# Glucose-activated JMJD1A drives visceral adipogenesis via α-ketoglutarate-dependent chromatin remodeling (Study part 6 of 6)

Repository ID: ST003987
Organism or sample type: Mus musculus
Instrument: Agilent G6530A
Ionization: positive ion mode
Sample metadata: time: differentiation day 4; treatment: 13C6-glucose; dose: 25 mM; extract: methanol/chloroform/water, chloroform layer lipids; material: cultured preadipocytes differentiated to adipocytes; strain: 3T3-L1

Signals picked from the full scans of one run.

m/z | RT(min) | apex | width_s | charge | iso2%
102.128 | 4.21 | 3.5e2 | 17 | - | -
205.065 | 4.21 | 2.8e2 | 5 | - | -
225.133 | 4.22 | 5.1e2 | 27 | - | -
249.203 | 4.22 | 2.7e2 | 7 | - | -
125.068 | 4.24 | 3.2e2 | 3 | - | -
145.099 | 4.24 | 2.7e2 | 7 | - | -
221.032 | 4.24 | 2.5e2 | 9 | - | -
296.242 | 4.26 | 3.5e2 | 5 | - | -
107.070 | 4.26 | 2.5e2 | 9 | - | -
127.087 | 4.30 | 4.1e2 | 9 | - | -
420.233 | 4.31 | 2.8e2 | 27 | - | -
102.127 | 4.32 | 3.4e2 | 7 | - | -
223.063 | 4.32 | 3.0e2 | 5 | - | -
127.084 | 4.33 | 3.4e2 | 27 | - | -
235.167 | 4.34 | 2.6e2 | 22 | - | -
101.061 | 4.34 | 2.6e2 | 17 | - | -
284.295 | 4.35 | 5.7e2 | 174 | - | -
112.076 | 4.35 | 4.8e2 | 26 | - | -
123.048 | 4.35 | 2.5e2 | 12 | - | -
924.011 | 4.36 | 3.0e2 | 75 | - | -
311.313 | 4.37 | 3.4e2 | 65 | - | -
311.166 | 4.37 | 2.7e2 | 13 | - | -
436.339 | 4.38 | 3.8e2 | 21 | - | -
163.133 | 4.38 | 3.0e2 | 31 | - | -
139.081 | 4.38 | 2.6e2 | 6 | - | -
227.200 | 4.39 | 2.9e2 | 19 | - | -
129.056 | 4.41 | 2.5e2 | 23 | - | -
223.065 | 4.41 | 2.5e2 | 12 | - | -
311.317 | 4.42 | 3.4e2 | 8 | - | -
205.066 | 4.42 | 3.0e2 | 9 | - | -
308.294 | 4.42 | 2.6e2 | 21 | - | -
129.103 | 4.44 | 1.1e3 | 10 | - | -
107.070 | 4.44 | 2.7e2 | 13 | - | -
413.264 | 4.44 | 2.6e2 | 21 | - | -
134.080 | 4.46 | 3.6e2 | 10 | - | -
147.066 | 4.46 | 2.6e2 | 9 | - | -
225.129 | 4.47 | 4.6e2 | 5 | - | -
187.130 | 4.47 | 4.3e2 | 48 | - | -
854.057 | 4.48 | 3.4e2 | 50 | - | -
112.077 | 4.51 | 4.0e2 | 4 | - | -
